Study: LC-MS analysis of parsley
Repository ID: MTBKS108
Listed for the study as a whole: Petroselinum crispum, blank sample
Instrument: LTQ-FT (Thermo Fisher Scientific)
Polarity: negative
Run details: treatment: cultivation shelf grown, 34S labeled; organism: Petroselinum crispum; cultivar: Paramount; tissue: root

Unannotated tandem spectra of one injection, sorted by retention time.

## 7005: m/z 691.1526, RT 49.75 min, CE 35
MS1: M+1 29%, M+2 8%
> [253.840, 2]
> [269.107, 16]
> [421.309, 3]
> [431.053, 1]
> [493.248, 2]
> [504.043, 1]
> [515.253, 1]
> [523.793, 1]
> [545.229, 90]
> [563.319, 100]
> [571.169, 3]
> [589.367, 1]
> [590.294, 2]
> [646.711, 3]
> [647.378, 8]
> [661.889, 1]
> [672.338, 1]
> [673.171, 2]

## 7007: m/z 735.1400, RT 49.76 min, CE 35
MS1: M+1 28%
> [563.231, 1]
> [605.292, 1]
> [647.197, 100]
> [690.943, 9]

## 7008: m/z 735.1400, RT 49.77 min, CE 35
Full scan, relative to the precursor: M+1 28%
> [269.246, 2]
> [546.389, 2]
> [559.678, 3]
> [563.343, 5]
> [564.162, 4]
> [564.896, 2]
> [566.477, 2]
> [605.380, 1]
> [606.385, 2]
> [647.244, 9]
> [648.254, 100]
> [650.241, 2]
> [670.797, 1]
> [673.199, 4]
> [690.775, 2]
> [691.792, 5]
> [717.420, 1]
> [718.139, 5]

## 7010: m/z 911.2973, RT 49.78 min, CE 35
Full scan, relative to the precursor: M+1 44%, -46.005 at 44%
> [387.290, 28]
> [396.268, 38]
> [481.318, 35]
> [553.973, 27]
> [577.156, 36]
> [599.786, 30]
> [734.127, 48]
> [743.426, 39]
> [744.452, 36]
> [746.850, 28]
> [777.315, 72]
> [812.814, 64]
> [851.415, 69]
> [867.447, 100]
> [875.443, 47]
> [883.759, 50]
> [888.856, 35]
> [893.414, 37]

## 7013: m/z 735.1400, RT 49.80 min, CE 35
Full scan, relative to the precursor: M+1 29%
> [563.363, 2]
> [647.208, 100]
> [690.519, 3]
> [691.146, 8]

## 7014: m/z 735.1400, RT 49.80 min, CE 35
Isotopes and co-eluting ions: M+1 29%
> [269.169, 6]
> [463.772, 2]
> [479.516, 2]
> [541.626, 2]
> [545.334, 4]
> [563.403, 9]
> [564.292, 3]
> [566.328, 2]
> [607.121, 5]
> [647.420, 25]
> [648.244, 100]
> [673.288, 6]
> [687.370, 2]
> [691.287, 8]
> [692.086, 6]
> [713.869, 2]
> [717.417, 7]
> [718.485, 5]

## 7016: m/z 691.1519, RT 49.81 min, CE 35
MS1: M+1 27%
> [269.104, 16]
> [299.257, 1]
> [493.007, 2]
> [515.606, 2]
> [517.434, 2]
> [527.351, 2]
> [529.715, 2]
> [545.222, 60]
> [545.852, 1]
> [563.323, 100]
> [571.387, 1]
> [605.270, 2]
> [619.351, 1]
> [645.102, 4]
> [647.304, 12]
> [672.823, 2]

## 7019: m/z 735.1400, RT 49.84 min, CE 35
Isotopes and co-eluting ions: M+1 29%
> [311.067, 2]
> [313.350, 3]
> [536.681, 3]
> [545.376, 3]
> [559.587, 2]
> [563.173, 10]
> [563.945, 3]
> [564.561, 2]
> [607.229, 18]
> [630.466, 5]
> [647.501, 13]
> [648.308, 100]
> [673.406, 9]
> [690.109, 4]
> [691.434, 15]
> [692.207, 14]
> [717.246, 5]
> [718.209, 4]

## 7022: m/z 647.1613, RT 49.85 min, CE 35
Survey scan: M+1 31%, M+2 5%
> [269.107, 1]
> [545.079, 2]
> [563.255, 4]
> [587.252, 64]
> [605.204, 100]

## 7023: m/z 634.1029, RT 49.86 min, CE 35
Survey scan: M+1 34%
> [428.153, 100]
> [454.101, 7]
> [470.138, 2]
> [472.056, 53]
> [514.068, 5]

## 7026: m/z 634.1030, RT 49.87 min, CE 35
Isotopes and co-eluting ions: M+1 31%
> [380.208, 1]
> [428.126, 100]
> [454.100, 8]
> [470.098, 1]
> [472.010, 69]
> [514.151, 7]

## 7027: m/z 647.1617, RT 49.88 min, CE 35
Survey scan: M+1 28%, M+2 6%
> [269.059, 1]
> [545.251, 1]
> [563.406, 3]
> [587.332, 62]
> [605.234, 100]

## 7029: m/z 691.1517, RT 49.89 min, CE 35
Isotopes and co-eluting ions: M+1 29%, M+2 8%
> [269.071, 3]
> [309.223, 2]
> [480.468, 4]
> [492.526, 4]
> [511.233, 6]
> [515.464, 5]
> [527.268, 5]
> [545.378, 40]
> [557.421, 2]
> [563.349, 100]
> [565.266, 3]
> [605.539, 3]
> [615.534, 2]
> [625.048, 3]
> [647.387, 23]
> [659.337, 6]
> [662.550, 4]
> [673.367, 7]

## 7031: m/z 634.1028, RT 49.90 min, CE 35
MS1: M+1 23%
> [427.108, 2]
> [428.181, 100]
> [454.074, 7]
> [470.119, 2]
> [471.989, 63]
> [514.001, 6]
> [574.027, 1]
> [616.038, 1]

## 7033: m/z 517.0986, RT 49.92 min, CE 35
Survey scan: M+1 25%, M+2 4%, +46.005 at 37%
> [175.001, 20]
> [179.141, 13]
> [224.921, 11]
> [243.015, 6]
> [252.761, 13]
> [269.262, 43]
> [352.826, 7]
> [381.171, 23]
> [417.066, 14]
> [430.956, 30]
> [439.349, 42]
> [472.324, 25]
> [473.386, 48]
> [481.471, 17]
> [488.203, 13]
> [489.290, 11]
> [499.245, 100]
> [502.485, 11]

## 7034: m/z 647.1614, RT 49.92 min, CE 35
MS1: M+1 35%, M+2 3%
> [515.297, 1]
> [545.359, 1]
> [563.257, 3]
> [587.249, 62]
> [605.239, 100]

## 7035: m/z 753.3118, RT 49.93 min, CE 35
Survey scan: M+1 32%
> [361.302, 4]
> [415.278, 4]
> [509.376, 15]
> [521.352, 3]
> [539.270, 12]
> [557.254, 15]
> [563.399, 6]
> [593.342, 4]
> [599.367, 1]
> [611.336, 17]
> [657.470, 8]
> [687.284, 30]
> [699.391, 4]
> [705.270, 75]
> [707.153, 1]
> [709.242, 3]
> [717.394, 31]
> [735.278, 100]

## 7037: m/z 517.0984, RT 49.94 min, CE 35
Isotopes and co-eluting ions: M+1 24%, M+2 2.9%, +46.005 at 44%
> [175.097, 25]
> [241.153, 50]
> [244.889, 43]
> [269.211, 94]
> [270.104, 25]
> [295.142, 38]
> [298.261, 55]
> [336.357, 69]
> [363.210, 16]
> [368.881, 27]
> [431.176, 28]
> [457.257, 43]
> [472.698, 37]
> [473.415, 100]
> [489.459, 38]
> [499.093, 46]
> [501.867, 99]
> [508.045, 30]

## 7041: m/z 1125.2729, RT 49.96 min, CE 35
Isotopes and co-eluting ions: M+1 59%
> [545.472, 71]
> [626.239, 96]
> [675.624, 36]
> [743.499, 69]
> [766.564, 12]
> [848.313, 18]
> [876.460, 14]
> [886.513, 37]
> [913.212, 44]
> [963.310, 14]
> [1039.568, 47]
> [1104.406, 33]
> [1107.151, 100]
> [1107.776, 65]

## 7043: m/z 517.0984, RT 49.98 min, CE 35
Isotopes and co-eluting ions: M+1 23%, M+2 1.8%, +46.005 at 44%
> [183.144, 9]
> [254.942, 25]
> [269.054, 100]
> [336.872, 8]
> [338.847, 17]
> [355.155, 13]
> [356.129, 9]
> [357.017, 21]
> [363.104, 9]
> [378.001, 32]
> [427.451, 14]
> [443.240, 23]
> [471.138, 52]
> [473.312, 40]
> [481.394, 12]
> [489.232, 30]
> [498.084, 9]
> [502.139, 12]

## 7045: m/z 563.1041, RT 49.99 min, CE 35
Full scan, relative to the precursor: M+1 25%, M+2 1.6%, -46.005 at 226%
> [269.056, 100]
> [311.075, 4]
> [413.159, 2]
> [431.177, 18]
> [443.156, 4]

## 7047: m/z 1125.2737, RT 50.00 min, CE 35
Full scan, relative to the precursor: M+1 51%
> [362.180, 17]
> [399.151, 71]
> [475.309, 21]
> [761.374, 31]
> [775.565, 19]
> [796.971, 24]
> [799.343, 45]
> [854.375, 19]
> [914.339, 25]
> [948.093, 51]
> [996.395, 32]
> [1005.305, 23]
> [1026.537, 41]
> [1044.450, 65]
> [1053.738, 19]
> [1063.077, 100]
> [1077.525, 23]
> [1094.056, 23]

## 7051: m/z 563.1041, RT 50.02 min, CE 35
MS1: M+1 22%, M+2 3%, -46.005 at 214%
> [269.067, 100]
> [311.132, 3]
> [413.242, 2]
> [431.282, 19]
> [443.262, 4]

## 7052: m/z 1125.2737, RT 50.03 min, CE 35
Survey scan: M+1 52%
> [453.325, 45]
> [465.527, 14]
> [622.661, 73]
> [683.183, 60]
> [691.598, 93]
> [697.211, 17]
> [806.702, 67]
> [814.135, 39]
> [855.658, 86]
> [945.300, 32]
> [963.786, 45]
> [1018.559, 63]
> [1040.304, 98]
> [1062.913, 31]
> [1076.105, 91]
> [1081.473, 100]
> [1106.463, 40]
> [1107.626, 36]

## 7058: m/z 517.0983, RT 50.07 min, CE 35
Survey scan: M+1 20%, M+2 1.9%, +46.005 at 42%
> [156.913, 35]
> [270.212, 59]
> [271.282, 17]
> [299.161, 14]
> [313.980, 72]
> [337.106, 14]
> [346.213, 17]
> [357.419, 17]
> [360.369, 26]
> [364.985, 14]
> [372.305, 24]
> [385.347, 19]
> [455.345, 20]
> [456.397, 15]
> [459.272, 15]
> [474.286, 100]
> [487.289, 15]
> [499.374, 32]

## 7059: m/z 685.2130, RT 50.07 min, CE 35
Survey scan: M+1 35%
> [296.112, 1]
> [311.183, 94]
> [343.249, 4]
> [355.234, 49]
> [373.150, 39]
> [523.424, 2]
> [533.247, 2]
> [561.150, 2]
> [655.327, 15]
> [667.217, 100]

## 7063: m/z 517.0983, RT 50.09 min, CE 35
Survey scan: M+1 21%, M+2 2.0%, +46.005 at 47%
> [144.909, 26]
> [193.005, 31]
> [242.970, 19]
> [269.313, 100]
> [270.151, 21]
> [314.355, 14]
> [337.268, 61]
> [341.162, 44]
> [373.201, 32]
> [375.345, 33]
> [376.339, 21]
> [378.990, 99]
> [412.405, 14]
> [425.141, 94]
> [474.236, 57]
> [476.464, 38]
> [499.137, 14]
> [501.311, 62]

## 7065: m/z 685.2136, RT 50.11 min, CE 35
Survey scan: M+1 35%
> [249.055, 1]
> [311.109, 100]
> [343.283, 5]
> [355.190, 49]
> [373.270, 47]
> [523.151, 2]
> [533.349, 2]
> [640.605, 1]
> [655.336, 19]
> [666.720, 5]
> [667.358, 91]

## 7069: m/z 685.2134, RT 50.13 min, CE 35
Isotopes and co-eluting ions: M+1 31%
> [311.128, 76]
> [343.281, 7]
> [355.263, 41]
> [373.192, 37]
> [655.322, 15]
> [667.219, 100]

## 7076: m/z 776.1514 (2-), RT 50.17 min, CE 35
> [269.037, 21]
> [307.974, 36]
> [445.439, 21]
> [593.466, 21]
> [599.200, 19]
> [613.173, 24]
> [626.461, 18]
> [642.300, 37]
> [648.220, 21]
> [712.782, 16]
> [713.425, 24]
> [727.298, 62]
> [729.322, 19]
> [730.397, 19]
> [731.619, 100]
> [732.375, 25]
> [758.223, 36]
> [1235.017, 18]

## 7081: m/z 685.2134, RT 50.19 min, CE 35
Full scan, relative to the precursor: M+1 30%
> [311.104, 56]
> [312.238, 44]
> [343.197, 4]
> [344.205, 3]
> [355.221, 21]
> [356.256, 28]
> [373.177, 25]
> [374.229, 30]
> [506.270, 2]
> [517.088, 2]
> [523.319, 1]
> [607.579, 1]
> [642.283, 2]
> [655.803, 5]
> [656.454, 19]
> [666.844, 2]
> [667.672, 16]
> [668.384, 100]

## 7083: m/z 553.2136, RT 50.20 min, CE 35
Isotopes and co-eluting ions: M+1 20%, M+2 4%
> [200.930, 15]
> [261.303, 11]
> [306.070, 16]
> [347.325, 29]
> [356.820, 10]
> [373.411, 11]
> [381.402, 13]
> [399.319, 27]
> [411.347, 12]
> [417.377, 12]
> [425.512, 19]
> [451.424, 10]
> [473.355, 11]
> [491.372, 26]
> [505.054, 100]
> [509.219, 56]
> [523.433, 42]
> [534.994, 51]

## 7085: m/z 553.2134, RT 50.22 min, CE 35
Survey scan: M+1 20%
> [268.973, 15]
> [289.295, 14]
> [327.259, 14]
> [333.981, 20]
> [343.244, 31]
> [391.295, 26]
> [398.946, 54]
> [409.253, 16]
> [436.228, 24]
> [461.447, 17]
> [467.131, 18]
> [488.850, 42]
> [505.381, 34]
> [506.186, 25]
> [509.309, 100]
> [535.356, 55]
> [536.352, 30]
> [540.277, 14]

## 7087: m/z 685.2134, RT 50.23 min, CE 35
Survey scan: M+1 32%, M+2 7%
> [249.181, 1]
> [311.102, 67]
> [312.195, 39]
> [343.349, 3]
> [344.265, 3]
> [355.192, 34]
> [356.310, 30]
> [373.193, 27]
> [374.175, 30]
> [389.666, 1]
> [505.164, 2]
> [522.443, 2]
> [523.503, 5]
> [524.387, 3]
> [655.244, 8]
> [656.275, 16]
> [667.307, 22]
> [668.293, 100]

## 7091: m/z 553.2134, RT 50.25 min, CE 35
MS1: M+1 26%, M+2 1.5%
> [254.015, 22]
> [271.967, 12]
> [273.000, 17]
> [309.235, 20]
> [327.112, 15]
> [343.349, 31]
> [355.233, 14]
> [357.135, 14]
> [399.169, 32]
> [467.191, 19]
> [477.379, 11]
> [488.138, 33]
> [505.336, 67]
> [509.333, 100]
> [523.156, 11]
> [535.173, 59]
> [541.318, 19]
> [544.245, 34]

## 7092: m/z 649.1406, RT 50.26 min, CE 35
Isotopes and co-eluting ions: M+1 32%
> [376.308, 4]
> [392.806, 4]
> [405.710, 4]
> [454.185, 5]
> [517.439, 9]
> [575.529, 4]
> [587.260, 8]
> [588.185, 39]
> [589.339, 92]
> [590.634, 3]
> [595.254, 3]
> [602.724, 9]
> [605.250, 41]
> [606.312, 55]
> [607.371, 100]
> [630.494, 7]
> [631.417, 6]
> [634.205, 7]

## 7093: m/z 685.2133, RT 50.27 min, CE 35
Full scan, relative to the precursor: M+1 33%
> [192.876, 1]
> [219.169, 3]
> [311.081, 68]
> [312.123, 47]
> [342.892, 3]
> [355.183, 23]
> [356.246, 36]
> [373.238, 26]
> [374.274, 24]
> [477.428, 2]
> [505.606, 1]
> [506.390, 2]
> [523.520, 11]
> [524.530, 4]
> [655.371, 3]
> [656.312, 19]
> [667.736, 27]
> [668.391, 100]

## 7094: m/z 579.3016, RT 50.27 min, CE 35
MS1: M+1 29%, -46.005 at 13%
> [239.289, 6]
> [256.919, 4]
> [271.085, 4]
> [285.124, 14]
> [295.106, 5]
> [339.147, 5]
> [373.190, 20]
> [386.290, 4]
> [403.224, 8]
> [447.526, 4]
> [458.324, 4]
> [463.489, 4]
> [479.250, 5]
> [493.255, 20]
> [533.386, 100]
> [535.221, 25]
> [548.769, 5]
> [561.139, 12]

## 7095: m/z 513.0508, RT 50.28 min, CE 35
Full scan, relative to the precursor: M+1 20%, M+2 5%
> [219.071, 2]
> [243.064, 100]
> [269.108, 10]
> [341.239, 1]
> [469.186, 3]

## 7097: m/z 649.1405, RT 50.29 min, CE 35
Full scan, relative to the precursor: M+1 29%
> [388.944, 3]
> [436.217, 5]
> [469.334, 4]
> [473.459, 6]
> [486.514, 6]
> [516.376, 4]
> [563.250, 6]
> [587.391, 9]
> [588.284, 46]
> [589.263, 65]
> [603.306, 6]
> [604.550, 6]
> [605.363, 32]
> [606.269, 35]
> [607.311, 100]
> [621.800, 3]
> [630.876, 4]
> [631.485, 5]

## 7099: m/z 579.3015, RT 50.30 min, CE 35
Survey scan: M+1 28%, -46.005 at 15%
> [191.011, 9]
> [225.214, 6]
> [261.023, 12]
> [285.200, 25]
> [290.957, 7]
> [315.077, 19]
> [323.292, 7]
> [329.257, 6]
> [373.352, 11]
> [383.406, 13]
> [417.092, 7]
> [447.294, 11]
> [447.952, 6]
> [491.408, 13]
> [492.441, 6]
> [497.318, 8]
> [533.509, 100]
> [561.308, 41]

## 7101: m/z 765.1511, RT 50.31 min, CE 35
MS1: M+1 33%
> [546.486, 2]
> [547.596, 1]
> [548.447, 2]
> [565.429, 1]
> [566.304, 2]
> [575.246, 2]
> [617.191, 11]
> [635.205, 5]
> [677.204, 100]
> [702.324, 1]
> [717.385, 3]
> [720.409, 6]
> [721.266, 5]
> [746.321, 2]
> [747.332, 3]

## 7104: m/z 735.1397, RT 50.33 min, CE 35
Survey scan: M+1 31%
> [269.153, 3]
> [533.208, 2]
> [539.307, 1]
> [545.131, 1]
> [548.970, 1]
> [563.242, 4]
> [587.224, 1]
> [605.426, 1]
> [647.288, 100]
> [649.358, 1]
> [689.912, 4]
> [691.044, 20]
> [699.187, 1]
> [705.426, 3]
> [717.318, 7]
> [720.277, 1]

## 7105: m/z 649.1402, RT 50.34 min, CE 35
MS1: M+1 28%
> [362.685, 7]
> [389.159, 8]
> [471.677, 20]
> [473.478, 24]
> [487.181, 7]
> [527.474, 11]
> [571.430, 8]
> [588.600, 49]
> [589.331, 87]
> [595.404, 9]
> [603.342, 8]
> [605.062, 37]
> [606.362, 89]
> [607.363, 100]
> [627.479, 11]
> [630.551, 12]
> [631.360, 10]
> [633.264, 9]

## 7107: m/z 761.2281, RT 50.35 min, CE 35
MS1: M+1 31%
> [269.095, 20]
> [431.242, 1]
> [491.391, 5]
> [545.242, 100]
> [563.241, 51]
> [675.341, 3]
> [686.669, 1]
> [687.321, 11]
> [699.167, 3]
> [716.555, 2]
> [717.234, 13]
> [743.250, 7]

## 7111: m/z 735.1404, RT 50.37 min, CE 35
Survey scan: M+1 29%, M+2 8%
> [521.535, 1]
> [533.255, 3]
> [539.229, 1]
> [546.985, 1]
> [563.306, 4]
> [605.218, 1]
> [613.551, 1]
> [647.173, 100]
> [647.794, 2]
> [649.115, 2]
> [687.567, 1]
> [689.095, 2]
> [690.361, 6]
> [691.259, 15]
> [705.413, 2]
> [712.770, 1]
> [716.405, 2]
> [717.419, 9]

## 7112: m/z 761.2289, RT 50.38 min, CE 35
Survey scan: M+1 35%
> [269.061, 20]
> [491.287, 5]
> [545.220, 100]
> [563.221, 62]
> [641.383, 2]
> [675.310, 2]
> [687.198, 16]
> [699.346, 3]
> [717.360, 10]
> [743.256, 7]

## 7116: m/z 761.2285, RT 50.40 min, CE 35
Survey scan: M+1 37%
> [269.157, 17]
> [491.204, 6]
> [545.212, 100]
> [563.221, 56]
> [641.168, 1]
> [675.096, 2]
> [687.271, 14]
> [699.265, 2]
> [717.240, 6]
> [743.310, 7]

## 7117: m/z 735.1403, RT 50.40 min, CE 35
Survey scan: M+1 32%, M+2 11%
> [269.201, 1]
> [533.235, 6]
> [539.113, 1]
> [545.409, 2]
> [557.210, 3]
> [559.607, 2]
> [563.214, 5]
> [593.398, 1]
> [647.296, 100]
> [649.383, 2]
> [672.237, 1]
> [674.469, 1]
> [690.185, 8]
> [691.066, 13]
> [699.442, 1]
> [704.933, 2]
> [716.434, 2]
> [717.255, 7]

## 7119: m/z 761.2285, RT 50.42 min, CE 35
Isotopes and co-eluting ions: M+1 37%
> [269.090, 21]
> [270.166, 6]
> [491.266, 6]
> [492.320, 2]
> [545.249, 100]
> [546.240, 65]
> [563.256, 57]
> [564.268, 30]
> [641.274, 1]
> [676.176, 1]
> [687.186, 16]
> [688.195, 9]
> [699.277, 2]
> [700.348, 2]
> [718.252, 3]
> [743.255, 6]
> [744.288, 6]

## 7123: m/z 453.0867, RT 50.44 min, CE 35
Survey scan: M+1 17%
> [194.033, 1]
> [209.143, 4]
> [242.989, 100]

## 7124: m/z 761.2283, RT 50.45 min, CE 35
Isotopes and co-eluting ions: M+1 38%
> [269.088, 25]
> [270.158, 5]
> [491.228, 6]
> [492.323, 2]
> [545.231, 100]
> [546.314, 48]
> [563.250, 58]
> [564.248, 23]
> [565.337, 1]
> [641.402, 1]
> [676.091, 1]
> [687.154, 14]
> [688.314, 7]
> [699.328, 2]
> [700.356, 1]
> [718.298, 3]
> [743.334, 6]
> [744.245, 4]

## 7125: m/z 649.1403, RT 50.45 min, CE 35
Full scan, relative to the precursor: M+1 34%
> [253.284, 19]
> [265.829, 20]
> [271.999, 13]
> [393.764, 15]
> [402.259, 22]
> [415.396, 13]
> [454.826, 11]
> [473.365, 97]
> [576.583, 33]
> [589.261, 37]
> [603.838, 19]
> [605.706, 24]
> [606.306, 100]
> [607.303, 25]
> [608.539, 19]
> [627.684, 53]
> [628.291, 18]
> [631.342, 89]

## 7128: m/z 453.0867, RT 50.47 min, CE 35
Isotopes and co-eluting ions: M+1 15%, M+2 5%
> [209.121, 6]
> [242.111, 1]
> [243.005, 100]

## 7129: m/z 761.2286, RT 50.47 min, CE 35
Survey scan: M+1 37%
> [269.110, 27]
> [270.128, 11]
> [491.307, 6]
> [492.314, 4]
> [545.276, 100]
> [546.226, 91]
> [563.243, 57]
> [564.271, 51]
> [565.478, 2]
> [642.347, 1]
> [687.224, 14]
> [688.307, 16]
> [699.467, 2]
> [700.337, 3]
> [717.041, 1]
> [718.152, 5]
> [743.302, 6]
> [744.340, 10]

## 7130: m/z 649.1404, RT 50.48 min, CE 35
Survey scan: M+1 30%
> [282.157, 11]
> [404.192, 19]
> [444.350, 16]
> [461.408, 35]
> [473.327, 100]
> [499.588, 11]
> [531.043, 10]
> [546.365, 13]
> [564.271, 13]
> [587.410, 22]
> [590.443, 25]
> [605.927, 76]
> [606.674, 12]
> [608.307, 13]
> [627.946, 39]
> [630.720, 17]
> [631.664, 21]
> [632.402, 10]

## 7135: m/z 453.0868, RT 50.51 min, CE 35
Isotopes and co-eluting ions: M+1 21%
> [209.068, 4]
> [242.985, 100]
> [321.272, 1]

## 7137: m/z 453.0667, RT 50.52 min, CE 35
> [209.126, 5]
> [242.995, 100]
> [321.234, 1]

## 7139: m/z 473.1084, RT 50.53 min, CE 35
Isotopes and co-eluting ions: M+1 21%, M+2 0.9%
> [268.084, 31]
> [269.055, 100]
> [270.144, 5]
> [311.085, 8]
> [413.181, 35]
> [414.143, 3]

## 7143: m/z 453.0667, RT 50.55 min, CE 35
> [209.106, 4]
> [241.016, 1]
> [242.996, 100]

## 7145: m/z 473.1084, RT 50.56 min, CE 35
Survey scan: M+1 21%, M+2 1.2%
> [268.085, 30]
> [269.107, 100]
> [270.173, 4]
> [293.148, 1]
> [311.132, 6]
> [353.109, 1]
> [413.182, 35]
> [414.254, 2]

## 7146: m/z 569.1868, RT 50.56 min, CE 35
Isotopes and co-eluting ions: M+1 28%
> [203.215, 54]
> [229.158, 74]
> [231.246, 33]
> [245.169, 20]
> [393.260, 28]
> [407.195, 35]
> [436.923, 16]
> [447.407, 18]
> [483.309, 19]
> [497.306, 24]
> [509.468, 17]
> [521.330, 44]
> [523.099, 100]
> [525.332, 36]
> [526.932, 19]
> [542.437, 16]
> [551.362, 47]
> [553.371, 19]

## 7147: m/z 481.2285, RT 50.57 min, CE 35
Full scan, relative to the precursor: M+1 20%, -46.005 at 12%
> [435.279, 100]

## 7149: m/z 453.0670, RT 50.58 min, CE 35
> [193.973, 1]
> [209.113, 5]
> [243.011, 100]
> [371.180, 1]

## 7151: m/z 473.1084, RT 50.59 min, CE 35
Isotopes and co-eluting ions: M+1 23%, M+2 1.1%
> [268.065, 32]
> [269.067, 100]
> [270.152, 3]
> [283.242, 1]
> [311.076, 7]
> [353.118, 1]
> [395.186, 1]
> [413.154, 35]
> [414.171, 2]

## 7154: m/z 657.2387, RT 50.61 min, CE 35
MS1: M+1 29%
> [613.340, 100]

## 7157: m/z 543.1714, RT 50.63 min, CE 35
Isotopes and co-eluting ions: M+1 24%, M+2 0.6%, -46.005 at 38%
> [172.818, 11]
> [192.890, 18]
> [248.109, 38]
> [346.106, 43]
> [357.408, 50]
> [393.365, 17]
> [437.459, 100]
> [443.409, 39]
> [447.155, 22]
> [455.061, 71]
> [461.121, 82]
> [467.543, 25]
> [481.518, 49]
> [497.277, 36]
> [500.284, 33]
> [501.282, 98]
> [502.066, 18]
> [524.709, 45]

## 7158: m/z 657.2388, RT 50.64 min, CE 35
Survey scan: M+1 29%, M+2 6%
> [613.349, 100]

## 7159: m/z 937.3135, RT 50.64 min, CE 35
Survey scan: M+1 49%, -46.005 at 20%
> [480.082, 14]
> [523.558, 16]
> [561.351, 34]
> [583.333, 15]
> [667.499, 15]
> [669.980, 12]
> [739.238, 21]
> [741.176, 40]
> [757.535, 27]
> [771.343, 15]
> [803.512, 15]
> [862.267, 15]
> [873.271, 18]
> [875.250, 14]
> [893.049, 14]
> [905.241, 76]
> [907.381, 18]
> [919.354, 100]

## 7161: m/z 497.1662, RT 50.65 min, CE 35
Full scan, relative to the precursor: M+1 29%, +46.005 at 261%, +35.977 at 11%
> [160.004, 7]
> [173.095, 1]
> [174.042, 1]
> [187.114, 1]
> [203.010, 100]
> [245.118, 9]

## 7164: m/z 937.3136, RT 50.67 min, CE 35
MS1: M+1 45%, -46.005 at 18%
> [308.076, 23]
> [531.384, 16]
> [561.056, 16]
> [664.219, 12]
> [741.348, 17]
> [757.383, 39]
> [776.229, 24]
> [857.178, 16]
> [865.335, 15]
> [877.409, 28]
> [878.611, 21]
> [891.313, 18]
> [893.398, 16]
> [905.406, 100]
> [907.328, 29]
> [918.095, 13]
> [918.998, 23]
> [919.669, 22]

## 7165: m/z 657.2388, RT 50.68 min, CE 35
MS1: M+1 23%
> [613.356, 100]

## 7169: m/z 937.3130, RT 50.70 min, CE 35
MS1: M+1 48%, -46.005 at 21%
> [308.094, 14]
> [396.974, 16]
> [531.371, 14]
> [543.561, 13]
> [561.504, 21]
> [596.121, 13]
> [632.301, 15]
> [667.430, 12]
> [741.339, 12]
> [757.151, 41]
> [808.345, 12]
> [863.304, 17]
> [873.532, 28]
> [893.452, 22]
> [905.238, 100]
> [907.197, 60]
> [918.623, 13]
> [919.354, 86]

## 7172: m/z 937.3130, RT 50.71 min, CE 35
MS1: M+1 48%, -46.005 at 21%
> [308.120, 31]
> [387.887, 16]
> [545.337, 16]
> [562.334, 34]
> [675.732, 16]
> [734.250, 46]
> [757.273, 20]
> [758.359, 68]
> [776.146, 18]
> [809.515, 17]
> [864.617, 15]
> [874.477, 56]
> [891.873, 19]
> [894.395, 28]
> [905.651, 37]
> [908.408, 48]
> [919.751, 100]
> [920.550, 33]
